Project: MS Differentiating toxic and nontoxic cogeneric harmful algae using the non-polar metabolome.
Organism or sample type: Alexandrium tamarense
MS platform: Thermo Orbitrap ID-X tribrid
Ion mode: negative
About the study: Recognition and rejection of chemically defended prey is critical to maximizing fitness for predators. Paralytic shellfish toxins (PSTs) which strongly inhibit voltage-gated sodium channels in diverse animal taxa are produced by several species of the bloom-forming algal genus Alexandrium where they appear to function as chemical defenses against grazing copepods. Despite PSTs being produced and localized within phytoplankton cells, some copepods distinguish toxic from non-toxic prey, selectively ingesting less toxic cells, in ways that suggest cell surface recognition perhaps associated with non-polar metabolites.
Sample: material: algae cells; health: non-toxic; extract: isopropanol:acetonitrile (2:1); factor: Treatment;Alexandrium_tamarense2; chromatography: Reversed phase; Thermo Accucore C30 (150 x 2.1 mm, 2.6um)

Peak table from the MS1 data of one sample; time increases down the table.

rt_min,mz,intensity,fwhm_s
2.04,293.176,1.7e5,14
2.05,469.354,6.6e5,12
2.05,333.220,3.9e5,4
2.05,618.386,3.1e5,8
2.05,391.270,2.3e5,4
2.05,603.355,2.2e5,8
2.05,285.244,2.1e5,5
2.05,411.231,1.8e5,8
2.05,705.242,1.6e5,3
2.05,583.327,1.5e5,6
2.05,451.270,1.4e5,4
2.05,299.099,1.4e5,7
2.06,497.386,6.2e5,10
2.06,710.505,4.5e5,3
2.06,580.339,3.2e5,4
2.06,507.370,2.9e5,12
2.06,425.252,2.0e5,3
2.06,689.247,1.8e5,3
2.06,627.411,1.7e5,8
2.06,646.417,1.6e5,6
2.07,383.328,8.4e5,4
2.07,407.317,4.6e5,6
2.07,789.331,4.0e5,4
2.07,387.231,3.5e5,3
2.07,428.302,2.5e5,3
2.07,615.332,2.5e5,6
2.07,293.213,1.6e5,6
2.07,386.197,1.4e5,4
2.08,413.327,6.4e5,9
2.08,467.338,5.4e5,12
2.08,451.180,5.4e5,3
2.08,560.380,4.6e5,5
2.08,665.325,4.4e5,4
2.08,499.365,4.0e5,9
2.08,555.390,3.7e5,12
2.08,460.252,1.6e5,3
2.08,725.396,1.5e5,5
2.08,661.485,8.5e5,3
2.08,660.489,3.2e5,2
2.08,418.273,2.8e5,3
2.08,376.127,2.5e5,3
2.08,756.490,2.4e5,4
2.08,339.254,2.0e5,5
2.08,1269.531,1.6e5,5
2.08,409.227,1.5e5,3
2.08,489.336,1.4e5,3
2.09,790.511,8.8e5,3
2.09,812.941,7.5e5,8
2.09,481.354,5.7e5,13
2.09,275.202,5.5e5,4
2.09,381.247,5.3e5,6
2.09,670.417,3.8e5,4
2.09,527.397,3.1e5,14
2.09,349.236,2.9e5,2
2.09,156.981,2.8e5,6
2.09,419.295,2.3e5,4
2.09,627.447,2.2e5,6
2.09,885.408,2.0e5,2
2.09,562.359,1.9e5,4
2.09,395.259,1.9e5,4
2.09,584.424,1.8e5,12
2.09,599.416,1.7e5,9
2.09,761.517,1.7e5,2
2.10,469.285,9.1e5,4
2.10,159.975,8.6e5,6
2.10,489.278,6.6e5,4
2.10,699.195,6.3e5,4
2.10,911.505,5.5e5,3
2.10,668.396,5.5e5,2
2.10,401.254,5.0e5,4
2.10,610.473,4.8e5,3
2.10,887.482,2.8e5,7
2.10,402.164,2.6e5,2
2.10,773.414,2.2e5,8
2.10,399.348,2.1e5,6
2.10,963.497,2.0e5,4
2.10,367.231,2.0e5,8
2.10,809.436,2.0e5,3
2.10,414.331,1.7e5,8
2.10,624.456,1.6e5,8
2.10,948.533,1.5e5,3
2.11,538.316,7.1e5,6
2.11,859.452,6.9e5,4
2.11,513.311,6.6e5,3
2.11,539.396,6.3e5,12
2.11,391.252,5.4e5,4
2.11,729.404,5.4e5,6
2.11,597.437,4.7e5,9
2.11,581.405,4.6e5,11
2.11,875.560,4.3e5,3
2.11,557.336,4.0e5,3
2.11,399.312,3.8e5,8
2.11,484.373,3.6e5,11
2.11,865.463,3.3e5,8
2.11,537.381,3.2e5,8
2.11,551.397,3.1e5,10
2.11,471.370,3.0e5,10
2.11,611.416,2.9e5,8
2.11,701.373,2.9e5,6
2.11,754.408,2.9e5,6
2.11,761.461,2.5e5,3
2.11,499.401,2.4e5,14
2.11,585.437,2.2e5,6
2.11,699.357,2.1e5,6
2.11,755.494,2.1e5,3
2.11,597.400,2.1e5,13
2.11,515.339,1.9e5,3
2.11,723.488,1.9e5,2
2.11,775.431,1.7e5,4
2.11,571.421,1.6e5,8
2.11,468.342,1.5e5,8
2.11,556.393,1.4e5,9
2.11,693.495,1.4e5,7
2.11,409.296,1.4e5,4
2.11,635.452,1.4e5,7
2.11,347.244,1.3e5,6
2.12,341.269,7.7e5,6
2.12,465.359,5.8e5,8
2.12,710.505,4.7e5,4
2.12,511.365,4.1e5,17
2.12,735.409,4.1e5,3
2.12,469.390,4.0e5,5
2.12,595.421,3.6e5,11
2.12,439.286,3.5e5,4
2.12,565.410,3.1e5,10
2.12,676.415,3.1e5,5
2.12,363.221,3.0e5,3
2.12,531.319,2.9e5,4
2.12,567.390,2.8e5,12
2.12,457.333,2.5e5,3
2.12,526.384,2.5e5,7
2.12,285.208,2.5e5,3
2.12,493.354,2.5e5,7
2.12,637.432,2.4e5,8
2.12,651.448,2.4e5,7
2.12,415.270,2.3e5,3
2.12,681.458,2.2e5,9
2.12,706.380,2.0e5,4
2.12,791.426,1.9e5,4
2.12,601.362,1.9e5,4
2.12,498.353,1.3e5,10
2.13,854.542,8.7e5,4
2.13,684.433,7.4e5,4
2.13,423.348,7.0e5,6
2.13,421.333,4.6e5,4
2.13,583.421,3.8e5,12
2.13,401.270,3.6e5,3
2.13,707.347,3.2e5,4
2.13,772.501,2.4e5,4
2.13,325.275,2.3e5,3
2.13,653.427,2.0e5,6
2.13,697.453,1.9e5,4
2.13,695.474,1.7e5,9
2.13,623.416,1.5e5,10
2.13,557.405,1.5e5,12
2.13,1005.507,1.5e5,5
2.13,723.469,1.4e5,8
2.13,464.266,1.3e5,3
2.14,509.386,6.5e5,13
2.14,485.385,4.7e5,5
2.14,413.364,3.8e5,4
2.14,421.275,3.5e5,3
2.14,515.302,2.8e5,4
2.14,641.463,2.2e5,9
2.14,524.405,2.1e5,8
2.14,607.421,2.1e5,6
2.14,613.432,2.0e5,17
2.14,719.140,2.0e5,4
2.14,341.212,1.9e5,2
2.14,621.437,1.7e5,10
2.14,582.409,1.5e5,10
2.14,580.429,1.5e5,8
2.14,885.467,1.5e5,7
2.15,639.388,7.4e5,4
2.15,525.381,6.8e5,13
2.15,495.370,6.4e5,9
2.15,868.459,5.5e5,4
2.15,719.257,5.2e5,4
2.15,553.412,5.1e5,6
2.15,748.368,5.0e5,2
2.15,723.417,4.7e5,3
2.15,795.467,4.7e5,3
2.15,569.405,3.9e5,12
2.15,753.410,3.7e5,3
2.15,479.375,3.5e5,8
2.15,787.477,3.3e5,3
2.15,703.388,3.1e5,6
2.15,639.448,3.1e5,7
2.15,353.306,3.0e5,5
2.15,941.491,2.9e5,6
2.15,385.238,2.7e5,3
2.15,625.432,2.7e5,10
2.15,513.381,2.4e5,9
2.15,529.318,2.3e5,6
2.15,535.402,2.0e5,9
2.15,665.463,1.8e5,10
2.15,723.505,1.8e5,6
2.15,558.192,1.7e5,4
2.15,465.323,1.6e5,6
2.15,1131.576,1.5e5,8
2.15,566.414,1.5e5,8
2.15,577.411,1.5e5,8
2.15,538.421,1.5e5,6
2.15,711.469,1.4e5,14
2.15,552.400,1.4e5,8
2.16,441.359,6.1e5,7
2.16,465.305,4.8e5,3
2.16,1305.710,4.4e5,3
2.16,425.364,4.0e5,8
2.16,863.447,3.5e5,3
2.16,788.496,2.8e5,3
2.16,521.386,2.3e5,12
2.16,384.275,2.2e5,3
2.16,521.280,2.1e5,3
2.16,683.474,2.0e5,8
2.16,669.458,2.0e5,10
2.16,731.420,1.9e5,4
2.16,593.406,1.9e5,8
2.16,970.508,1.6e5,6
2.16,654.467,1.4e5,7
2.16,468.334,1.4e5,3
2.17,681.296,8.8e5,4
2.17,1283.546,8.1e5,3
2.17,705.404,5.5e5,7
2.17,765.410,4.5e5,3
2.17,377.236,3.9e5,3
2.17,839.454,3.7e5,2
2.17,325.184,3.3e5,7
2.17,727.388,2.9e5,9
2.17,505.354,2.3e5,5
2.17,667.442,2.2e5,8
2.17,1036.557,2.2e5,6
2.17,499.201,1.9e5,4
2.17,452.347,1.8e5,11
2.17,707.420,1.7e5,2
2.17,725.485,1.4e5,10
2.18,1055.467,8.9e5,3
2.18,879.478,8.8e5,6
2.18,271.228,8.5e5,5
2.18,497.295,5.0e5,2
2.18,475.268,3.1e5,6
2.18,1009.462,3.1e5,2
2.18,877.462,2.4e5,6
2.18,723.399,2.4e5,4
2.18,796.398,2.3e5,3
2.18,724.911,2.1e5,2
2.18,789.426,1.8e5,11
2.18,355.321,1.8e5,5
2.18,1132.579,1.6e5,4
2.18,966.541,1.6e5,7
2.19,383.316,6.7e5,8
2.19,379.252,5.5e5,3
2.19,449.268,3.3e5,6
2.19,721.176,3.1e5,4
2.19,503.315,1.6e5,2
2.19,689.390,1.4e5,3
2.19,1261.381,8.0e5,3
2.19,667.168,6.1e5,4
2.19,881.492,4.3e5,2
2.19,1215.376,3.4e5,3
2.19,583.315,3.0e5,3
2.19,562.323,2.6e5,3
2.19,918.990,2.3e5,3
2.19,961.517,2.0e5,2
2.20,401.143,9.3e5,3
2.20,173.436,3.2e5,7
2.20,369.207,2.5e5,3
2.20,1727.072,2.4e5,3
2.20,560.380,2.3e5,4
2.20,442.362,1.8e5,10
2.20,725.377,1.6e5,3
2.20,674.412,1.4e5,3
2.20,1665.958,1.4e5,7
2.21,881.449,5.0e5,5
2.21,703.338,4.2e5,4
2.21,847.452,4.0e5,5
2.21,1415.785,3.7e5,5
2.21,1011.484,2.8e5,2
2.21,299.099,2.3e5,12
2.22,708.887,6.7e5,3
2.22,563.343,4.3e5,4
2.22,691.406,3.3e5,5
2.22,667.403,3.2e5,3
2.22,174.827,2.6e5,4
2.22,795.457,2.4e5,4
2.22,1433.814,2.4e5,4
2.22,771.415,2.3e5,6
2.22,725.427,2.1e5,9
2.22,413.339,1.8e5,4
2.22,1023.068,1.6e5,2
2.23,803.426,9.4e5,4
2.23,757.435,7.8e5,2
2.23,483.300,7.4e5,4
2.23,174.829,5.7e5,3
2.23,172.832,5.7e5,4
2.23,711.231,4.9e5,4
2.23,885.408,4.9e5,3
2.23,527.327,4.9e5,3
2.23,893.494,4.8e5,7
2.23,404.302,3.3e5,4
2.23,839.441,3.3e5,4
2.23,339.232,3.1e5,3
2.23,1710.109,2.6e5,3
2.23,1756.116,2.6e5,4
2.23,489.278,2.1e5,4
2.23,176.826,1.9e5,3
2.23,191.020,1.7e5,6
2.23,427.268,1.5e5,4
2.23,799.431,1.5e5,4
2.24,853.478,8.9e5,3
2.24,401.268,7.1e5,2
2.24,493.357,6.8e5,2
2.24,453.195,6.3e5,3
2.24,378.142,5.9e5,3
2.24,907.510,5.8e5,9
2.24,231.932,5.5e5,11
2.24,657.404,5.4e5,3
2.24,753.404,4.6e5,3
2.24,297.244,4.1e5,4
2.24,394.273,3.6e5,3
2.24,818.543,3.5e5,3
2.24,926.600,3.3e5,5
2.24,773.430,2.9e5,3
2.24,503.211,2.8e5,2
2.24,375.148,2.7e5,3
2.24,1026.492,2.7e5,8
2.24,727.350,2.5e5,2
2.24,667.361,2.4e5,3
2.24,451.284,2.4e5,2
2.24,335.226,2.0e5,3
2.24,1005.481,1.7e5,2
2.24,869.475,1.6e5,12
2.24,200.859,1.4e5,10
2.25,843.454,9.2e5,5
2.25,439.262,7.6e5,3
2.25,277.218,6.1e5,4
2.25,797.473,5.4e5,4
2.25,699.195,5.4e5,3
2.25,835.477,5.1e5,3
2.25,658.372,4.8e5,4
2.25,1142.673,3.4e5,2
2.25,441.259,2.5e5,2
2.25,1432.812,2.5e5,3
2.25,912.548,2.4e5,4
2.25,939.130,1.7e5,2
2.25,398.291,1.6e5,3
2.26,825.444,6.8e5,4
2.26,912.935,6.3e5,8
2.26,915.515,5.9e5,4
2.26,882.574,5.1e5,3
2.26,482.349,3.3e5,3
2.26,697.396,2.7e5,3
2.26,769.453,2.1e5,15
2.26,399.275,1.6e5,8
2.26,906.533,1.5e5,3
2.26,695.474,1.5e5,5
2.27,723.417,7.0e5,4
2.27,641.406,6.8e5,3
2.27,713.388,5.0e5,3
2.27,552.332,4.2e5,7
2.27,564.354,4.1e5,4
2.27,1025.489,3.0e5,8
2.27,755.884,2.3e5,2
2.27,723.208,2.1e5,4
2.27,1565.964,1.9e5,19
2.27,685.398,1.7e5,4
2.28,544.296,8.9e5,3
2.28,299.259,8.1e5,3
2.28,1335.828,4.3e5,4
2.28,447.308,3.1e5,4
2.28,837.468,2.7e5,4
2.28,597.413,1.9e5,2
2.28,737.521,1.8e5,6
2.29,395.317,9.1e5,7
2.29,384.312,8.4e5,3
2.29,355.285,5.4e5,8
2.29,271.228,5.2e5,4
2.29,625.468,4.7e5,6
2.29,553.389,3.6e5,3
2.29,653.463,3.1e5,5
2.29,693.422,2.7e5,4
2.29,683.474,2.5e5,5
2.29,672.388,2.3e5,3
2.29,779.438,2.2e5,6
2.29,702.480,2.1e5,4
2.29,699.412,2.1e5,18
2.29,341.269,2.1e5,3
2.29,702.431,2.0e5,5
2.29,563.431,2.0e5,5
2.29,494.394,1.9e5,15
2.29,293.176,1.8e5,4
2.29,765.551,1.8e5,8
2.29,626.323,1.6e5,3
2.29,596.425,1.4e5,4
2.29,541.376,1.4e5,4
2.30,437.364,7.0e5,6
2.30,523.402,6.7e5,6
2.30,729.491,6.7e5,3
2.30,409.263,5.7e5,3
2.30,541.412,4.8e5,6
